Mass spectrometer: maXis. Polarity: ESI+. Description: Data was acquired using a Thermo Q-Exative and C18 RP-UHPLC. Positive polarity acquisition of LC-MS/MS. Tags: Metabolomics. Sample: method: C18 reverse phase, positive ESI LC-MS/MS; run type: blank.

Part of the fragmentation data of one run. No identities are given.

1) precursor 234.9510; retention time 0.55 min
>30%:
234.9503
10-30%:
140.9782 / 150.9117 / 152.9091 / 154.9637 / 156.9747 / 167.9267 / 168.9270 / 180.9181 / 193.9482 / 194.9063 / 196.9180 / 198.9286 / 203.9369 / 204.0959 / 210.9314 / 216.9410 / 218.9519

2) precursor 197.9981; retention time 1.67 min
>30%:
120.9545 / 138.9616 / 156.9688 / 158.9704 / 174.9817
10-30%:
46.9568 / 96.9399 / 103.9682 / 106.9935 / 116.9294 / 122.9460 / 139.9551 / 140.9575 / 152.9483 / 169.9471 / 175.9769 / 176.9790 / 192.9832

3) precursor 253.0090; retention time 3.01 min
>30%:
198.9291 / 216.9401 / 234.9501
10-30%:
185.1375 / 199.9281 / 200.9257
<10%:
124.9884 / 167.9214 / 177.0455 / 186.9271 / 191.9341 / 196.9121 / 204.9461 / 207.1031 / 231.9377 / 234.1987 / 235.9525 / 248.9416

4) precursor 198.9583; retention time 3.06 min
>30%:
138.9608 / 174.9790 / 176.9784
10-30%:
106.9933 / 107.0492 / 120.9524 / 122.9496 / 134.9399 / 140.9599 / 150.9570 / 154.9662 / 156.9642 / 157.9700 / 158.9676 / 166.9543 / 167.0596 / 175.9735
<10%:
197.0157

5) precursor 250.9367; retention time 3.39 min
>30%:
198.9292 / 216.9415 / 234.9489
10-30%:
156.8800 / 162.9483 / 168.9225 / 180.9205 / 182.9368 / 191.9397 / 204.8890 / 205.9147 / 206.0688 / 212.9167 / 214.9189 / 232.9350
<10%:
115.9695 / 161.0961 / 193.9399

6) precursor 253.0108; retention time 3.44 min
>30%:
198.9261 / 234.9470
10-30%:
50.0099 / 97.9978 / 118.9903 / 133.9652 / 147.9136 / 152.9509 / 164.9771 / 167.0621 / 173.9354 / 199.9331 / 203.0946 / 216.9387 / 218.9329 / 230.9277 / 233.9068 / 235.9554

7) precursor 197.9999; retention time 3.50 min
>30%:
174.9725
10-30%:
78.9846 / 81.0831 / 120.9521 / 122.9512 / 134.9411 / 138.9599 / 140.0073 / 140.9555 / 156.9658 / 158.9712 / 170.9593 / 175.9730 / 176.1420 / 176.9765
<10%:
90.0444 / 116.0551 / 193.9816

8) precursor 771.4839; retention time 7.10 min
>30%:
771.4866
10-30%:
592.7251 / 600.2848
<10%:
136.0719 / 217.0704 / 226.9543 / 242.0922 / 278.9036 / 300.8975 / 301.1390 / 435.8091 / 458.8143 / 504.1640 / 505.4772 / 544.9382 / 562.2157 / 607.1280 / 683.8292

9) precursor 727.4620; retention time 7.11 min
>30%:
727.4589
<10%:
135.0789 / 193.0154 / 315.1845 / 318.9260 / 362.2738 / 385.9335 / 414.8358 / 430.3276 / 450.8100 / 459.7644 / 489.4006 / 493.8189 / 521.2733 / 593.3932 / 652.5262 / 674.6845 / 725.4234

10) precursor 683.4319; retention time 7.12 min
>30%:
683.4338
<10%:
202.9105 / 215.0862 / 278.8969 / 318.8727 / 323.9120 / 354.0757 / 386.8674 / 398.8772 / 421.8375 / 422.8261 / 459.8240 / 480.7969 / 490.3113 / 498.7995 / 502.8658 / 514.2302 / 598.7465

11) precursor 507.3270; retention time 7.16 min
>30%:
507.3292
<10%:
96.0924 / 158.9635 / 177.0562 / 213.0443 / 215.0920 / 233.0806 / 245.1422 / 265.1014 / 268.1495 / 269.2314 / 289.9603 / 368.8988 / 374.8216 / 381.1938 / 387.2389 / 391.3534 / 505.3340

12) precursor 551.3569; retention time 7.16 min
>30%:
551.3557
<10%:
115.0060 / 173.1341 / 200.0352 / 270.9237 / 274.1465 / 275.1546 / 292.9128 / 301.1444 / 333.8404 / 350.8808 / 353.0365 / 376.0812 / 405.0550 / 412.8783 / 427.8279 / 482.7779 / 503.8202

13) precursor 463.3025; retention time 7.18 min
>30%:
463.3008
10-30%:
339.2232
<10%:
95.0915 / 111.0426 / 125.0263 / 136.1229 / 141.0516 / 156.0726 / 179.0218 / 297.1813 / 315.0327 / 316.1841 / 325.3090 / 331.8529 / 342.2985 / 357.1724 / 398.8336 / 403.1673

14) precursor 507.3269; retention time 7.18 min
>30%:
507.3271
10-30%:
311.2300 / 317.3587
<10%:
87.8751 / 216.0290 / 282.9152 / 301.1355 / 305.1749 / 305.2395 / 319.8746 / 351.3503 / 356.2112 / 376.2433 / 379.3538 / 440.8745 / 445.2975 / 447.5153 / 459.9725

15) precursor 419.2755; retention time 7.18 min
>30%:
339.2215 / 419.2771
10-30%:
140.0684 / 264.8944 / 284.1770 / 287.0497 / 293.8904 / 313.2047 / 321.8759 / 322.2184 / 357.2292
<10%:
292.2873 / 293.9158 / 301.1389 / 321.2081 / 355.1989 / 376.0273 / 383.8341

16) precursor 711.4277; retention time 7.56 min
>30%:
711.4260
<10%:
304.8971 / 361.8804 / 362.8605 / 374.1985 / 380.9352 / 392.8179 / 399.8825 / 421.2294 / 454.8755 / 492.9430 / 551.5245 / 565.1279 / 570.7704 / 591.2209 / 617.2457 / 644.7697 / 682.0317

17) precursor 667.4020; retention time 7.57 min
>30%:
667.4015
10-30%:
89.0625 / 200.0633 / 256.9916 / 557.3288 / 561.7491 / 664.4622
<10%:
271.1431 / 335.1931 / 336.1983 / 356.8681 / 428.2763 / 453.2953 / 464.7823 / 526.1275 / 558.0173 / 585.3720 / 608.0149

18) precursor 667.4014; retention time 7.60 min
>30%:
667.4034
<10%:
158.9636 / 183.1065 / 185.0755 / 202.0817 / 217.1027 / 228.9985 / 312.9157 / 359.9770 / 370.8642 / 386.8206 / 428.9432 / 488.7940 / 513.7992 / 579.2988 / 618.3774 / 629.7499 / 665.4784

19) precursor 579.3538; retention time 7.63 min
>30%:
579.3522
10-30%:
172.0712 / 214.0787 / 275.0922 / 278.9070 / 301.1395 / 313.9963
<10%:
258.9010 / 277.2197 / 282.8885 / 303.1502 / 305.1472 / 315.1881 / 318.2023 / 338.9159 / 354.8469 / 494.2341 / 560.4308

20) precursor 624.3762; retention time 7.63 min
>30%:
622.0306
10-30%:
477.9853 / 540.0064
<10%:
145.0147 / 245.9349 / 270.9950 / 291.9390 / 331.9538 / 333.9544 / 351.9602 / 393.9725 / 455.9905 / 475.9937 / 479.0061 / 541.0155 / 558.0173 / 624.3793

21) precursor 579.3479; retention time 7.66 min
>30%:
579.3467
10-30%:
301.1458
<10%:
303.1363 / 304.1651 / 308.9545 / 315.1480 / 315.1752 / 317.1994 / 322.8825 / 330.3843 / 331.8964 / 364.8551 / 398.8770 / 450.3712 / 458.8356 / 474.9390 / 576.4175 / 577.4072

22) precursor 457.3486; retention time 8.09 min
>30%:
457.3503
10-30%:
417.1979
<10%:
130.0619 / 156.0024 / 162.9967 / 175.0332 / 184.8079 / 208.0944 / 240.1136 / 256.2656 / 283.2598 / 302.8976 / 324.8145 / 327.2122 / 348.1717 / 390.6855 / 420.3284 / 446.2758

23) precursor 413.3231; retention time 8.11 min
>30%:
413.3239
10-30%:
117.0683 / 156.8777 / 236.9818 / 300.8807 / 317.1996 / 327.2262 / 345.2421 / 411.4650
<10%:
82.9446 / 176.9902 / 188.0706 / 244.1070 / 258.8786 / 260.9458 / 302.0886 / 313.2026 / 321.2380

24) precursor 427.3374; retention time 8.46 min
>30%:
427.3378
10-30%:
158.9627 / 226.9533
<10%:
88.8656 / 139.0399 / 163.9828 / 164.9185 / 169.0879 / 234.1350 / 285.0559 / 314.9057 / 325.1978 / 342.8320 / 343.2186 / 347.1966 / 383.1812 / 396.1939 / 425.2593

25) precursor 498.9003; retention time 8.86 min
>30%:
90.9791 / 146.0195 / 156.9623 / 158.9624 / 164.9594 / 189.1244 / 196.0265 / 217.0998 / 226.9519 / 278.8995 / 300.8783 / 301.8845 / 322.8627 / 323.8714 / 397.2038 / 481.1329 / 496.3255 / 497.2954

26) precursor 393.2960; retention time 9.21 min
>30%:
149.0230 / 393.2954
10-30%:
150.0258 / 206.1156 / 349.2223
<10%:
122.0282 / 123.0074 / 138.0573 / 147.0856 / 160.0282 / 164.0899 / 169.0441 / 182.0455 / 189.0900 / 209.1597 / 282.1869 / 379.1854 / 390.2691

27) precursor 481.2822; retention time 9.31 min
>30%:
481.2859
10-30%:
150.1049 / 217.0851 / 269.1075 / 343.2213 / 345.1290 / 366.8323 / 378.0655 / 432.9916
<10%:
128.0474 / 182.8913 / 286.9217 / 302.8871 / 345.1999 / 357.0784 / 378.1119 / 400.2363 / 479.2681

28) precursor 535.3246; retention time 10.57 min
>30%:
535.3245
10-30%:
90.9796 / 107.9794 / 162.9993 / 184.8900 / 215.1099 / 233.0833 / 255.0516 / 264.8657 / 274.1437 / 274.9705 / 313.2151 / 325.2325 / 336.8115 / 489.1155
<10%:
147.0159 / 231.0630 / 256.9473

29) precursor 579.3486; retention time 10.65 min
>30%:
579.3484
10-30%:
145.8970 / 148.9817 / 162.9967 / 184.9809 / 247.0041 / 306.9034 / 327.2258 / 345.0442 / 387.2586 / 415.1154 / 515.1595 / 576.4029
<10%:
145.1080 / 161.0154 / 182.8967 / 240.0243 / 344.2175

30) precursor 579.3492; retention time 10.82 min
>30%:
579.3486
10-30%:
132.9857 / 155.0314 / 245.1078 / 255.0574 / 327.2256 / 328.2296 / 373.2256 / 441.1288 / 513.2521
<10%:
77.9684 / 116.0744 / 175.0567 / 257.1571 / 270.2695 / 411.1631 / 443.0431 / 521.7859

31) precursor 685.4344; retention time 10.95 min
>30%:
685.4301
10-30%:
213.0155 / 415.2087 / 416.9321 / 484.3127
<10%:
178.0046 / 196.0182 / 205.0258 / 221.0013 / 233.0414 / 316.9907 / 409.7621 / 417.0092 / 425.2376 / 528.0082 / 617.5622 / 664.4277 / 683.3972

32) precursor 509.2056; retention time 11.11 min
>30%:
327.2238
10-30%:
162.9923 / 206.9906 / 235.0120 / 299.2103 / 316.2372 / 328.2288 / 503.2540
<10%:
205.0087 / 256.2560 / 301.1632 / 311.1143 / 327.1151 / 361.6574 / 385.0827 / 442.3159 / 465.1297 / 507.3386

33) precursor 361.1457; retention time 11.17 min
>30%:
90.9771 / 158.9649 / 359.2088 / 361.1498
10-30%:
89.0775 / 123.1154 / 133.0992 / 143.0916 / 188.1149 / 201.0995 / 203.1145 / 205.1596 / 213.0909 / 304.1201 / 313.2079 / 319.1426 / 323.1753 / 359.2380

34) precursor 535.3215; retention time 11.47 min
>30%:
535.3190
10-30%:
162.9964 / 262.8571 / 275.0397 / 449.2166
<10%:
132.9844 / 157.0970 / 183.0771 / 184.8873 / 248.9955 / 267.0638 / 294.0168 / 297.0139 / 302.8703 / 323.0473 / 354.9821 / 470.0998 / 475.2560

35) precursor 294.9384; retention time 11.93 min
>30%:
115.9633 / 117.9594 / 119.9568
10-30%:
90.9781 / 107.0598 / 114.9549 / 158.9646 / 229.9560 / 233.9494 / 254.2803
<10%:
98.9606 / 110.0944 / 118.9605 / 137.1314 / 154.9785 / 156.9771 / 189.1325 / 208.1803

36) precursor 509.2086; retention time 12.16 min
>30%:
327.2254 / 373.2325
10-30%:
90.9780 / 140.9688 / 156.0793 / 169.1319 / 184.9808 / 221.0040 / 256.2591 / 314.0032 / 328.2261
<10%:
158.9610 / 174.9989 / 254.0490 / 296.1301 / 342.0925 / 343.2849 / 507.3295

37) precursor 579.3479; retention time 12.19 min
>30%:
579.3433
10-30%:
104.9942 / 177.0134 / 180.1562 / 206.0169 / 263.8658 / 299.1990 / 308.0388 / 310.0623 / 327.2200 / 327.2471 / 328.2341 / 373.2313 / 465.0450
<10%:
200.9974 / 387.0071 / 443.2054 / 447.2365

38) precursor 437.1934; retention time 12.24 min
>30%:
437.1949
10-30%:
90.9764 / 93.0689 / 157.0894 / 162.9982 / 177.0140 / 206.9861 / 227.0683 / 231.0941 / 291.1432 / 327.2275 / 435.2025
<10%:
173.0349 / 230.1673 / 304.0751 / 323.2150 / 373.2383 / 391.1493

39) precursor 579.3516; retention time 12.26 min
>30%:
579.3496
10-30%:
107.9668 / 177.0880 / 202.0450 / 279.0264 / 327.2238 / 329.2362 / 343.2209 / 345.1992 / 441.1541 / 500.0924
<10%:
151.1101 / 241.0046 / 308.1025 / 372.2245 / 373.2184 / 389.0602 / 399.1376

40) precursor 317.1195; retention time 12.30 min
>30%:
317.1212
10-30%:
90.9863 / 91.0565 / 92.9039 / 127.9799 / 135.9258 / 177.0826 / 197.1301 / 201.1529 / 232.9592 / 253.8588 / 315.1761
<10%:
120.9850 / 133.9318 / 148.9818 / 172.1337 / 179.0084 / 217.1260

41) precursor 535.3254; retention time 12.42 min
>30%:
535.3212
10-30%:
155.0304 / 162.9957 / 233.0411 / 233.0684 / 233.0890 / 299.1274 / 353.0438 / 471.7985
<10%:
183.0579 / 252.8778 / 302.1331 / 312.7924 / 333.2412 / 340.3003 / 351.2168 / 420.2137 / 450.2147

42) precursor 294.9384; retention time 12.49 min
>30%:
115.9629 / 117.9604
10-30%:
90.9781 / 93.0689 / 116.9659 / 119.9559 / 133.9765 / 158.9661 / 211.9452 / 229.9575 / 231.9526
<10%:
88.1158 / 123.0912 / 221.1166 / 238.0972 / 247.9764 / 248.1240 / 252.2639

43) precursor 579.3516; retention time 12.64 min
>30%:
579.3489
10-30%:
111.0376 / 126.0290 / 373.2295 / 436.3918
<10%:
120.1015 / 178.9080 / 199.0558 / 255.0489 / 291.0150 / 291.2253 / 327.2276 / 329.2300 / 383.0501 / 397.0266 / 399.0453 / 437.2186 / 493.3197

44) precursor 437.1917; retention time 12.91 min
>30%:
437.1913
10-30%:
90.9749 / 117.0423 / 134.9979 / 145.0576 / 158.9624 / 163.0010 / 163.0320 / 165.0026 / 172.0189 / 264.0762 / 303.0827 / 304.1611 / 327.2210 / 335.1236 / 377.7329 / 391.2235 / 435.3191

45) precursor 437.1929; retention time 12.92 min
>30%:
327.2287 / 437.1900
10-30%:
47.9676 / 158.9563 / 162.9983 / 170.9883 / 214.2535 / 235.0824 / 253.0459 / 273.1900 / 303.1204 / 325.2234 / 326.2251 / 356.1779 / 420.3125
<10%:
228.1392 / 299.0336 / 341.1340

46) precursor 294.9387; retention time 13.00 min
>30%:
115.9650 / 117.9590
10-30%:
119.9546 / 133.9745 / 135.9709 / 158.9635 / 229.9570
<10%:
85.1169 / 85.9847 / 90.9756 / 94.0650 / 109.9757 / 118.9702 / 135.9979 / 145.9620 / 149.9639 / 213.1056 / 252.9731

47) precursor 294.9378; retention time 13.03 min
>30%:
115.9639 / 117.9599 / 119.9540
10-30%:
118.9645 / 126.9674 / 158.9627 / 229.9596 / 248.1295 / 254.2856
<10%:
121.9554 / 148.9597 / 213.9531 / 234.1010 / 237.8726 / 247.9687 / 251.1330 / 254.1276 / 293.1814

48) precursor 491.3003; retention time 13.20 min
>30%:
491.2990
10-30%:
104.9911 / 132.9854 / 147.0262 / 149.0144 / 158.9661 / 184.9793 / 187.1106 / 218.0865 / 221.0038 / 247.8781 / 257.0857 / 281.0909 / 284.9537 / 313.1815 / 322.1599 / 355.0851 / 355.2349

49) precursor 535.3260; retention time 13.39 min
>30%:
535.3231
10-30%:
113.1337 / 162.9989 / 183.0800 / 184.9758 / 225.9108 / 239.0463 / 251.0105 / 255.0645 / 266.0546 / 279.1433 / 301.2146 / 329.1540 / 344.2329 / 360.8457 / 381.7979 / 397.0698 / 402.1406

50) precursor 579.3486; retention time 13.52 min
>30%:
579.3490
10-30%:
196.9827 / 206.9910 / 216.0849 / 327.2288 / 343.2277
<10%:
123.0759 / 213.0100 / 221.0163 / 241.0465 / 262.1133 / 313.1801 / 328.2219 / 363.1983 / 369.1938 / 374.2218 / 410.2820 / 511.0222

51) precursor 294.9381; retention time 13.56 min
>30%:
115.9643 / 117.9608 / 119.9548
10-30%:
76.9327 / 90.9768 / 116.9684 / 122.0983 / 126.9653 / 135.9681 / 138.0992 / 158.9662 / 229.9569 / 249.9590 / 293.1817 / 293.3451
<10%:
107.0598 / 114.9591 / 276.1778

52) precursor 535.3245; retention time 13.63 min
>30%:
535.3232
10-30%:
155.0725 / 202.0448 / 270.1159 / 301.2044 / 302.2126
<10%:
130.9952 / 139.0398 / 158.9608 / 162.9922 / 190.0877 / 215.0540 / 233.0755 / 256.9141 / 315.9930 / 333.1649 / 415.1311 / 533.2162

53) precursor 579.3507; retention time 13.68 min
>30%:
579.3511
10-30%:
90.9769 / 119.0881 / 183.0581 / 228.0909 / 247.0885 / 255.0565 / 281.2526 / 299.0900 / 305.0965 / 327.2209 / 371.2511 / 373.2289 / 373.2571 / 445.2852 / 453.2574 / 522.0864 / 577.3785

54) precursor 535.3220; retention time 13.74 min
>30%:
535.3201
10-30%:
90.9770 / 111.0059 / 111.0436 / 155.0678 / 158.9622 / 164.0009 / 179.0007 / 207.1035 / 228.1001 / 230.9879 / 255.0643 / 301.2065 / 313.1658 / 332.0634 / 386.2699 / 397.1803 / 490.1888

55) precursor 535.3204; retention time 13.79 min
>30%:
535.3214
10-30%:
90.9738 / 153.8295 / 158.9707 / 163.0022 / 221.0006 / 234.9778 / 265.1138 / 301.2043 / 308.0703 / 353.2001 / 423.0500 / 501.2967 / 533.3403
<10%:
301.9356 / 372.2197 / 383.2503 / 410.1794

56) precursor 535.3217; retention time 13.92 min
>30%:
535.3187
10-30%:
140.9847 / 155.0646 / 162.9967 / 184.0593 / 184.9837 / 227.0882 / 236.0361 / 285.1723 / 315.1376 / 323.1957 / 334.9625 / 341.9646 / 355.2237 / 361.0286 / 371.2166 / 401.1393 / 425.1332
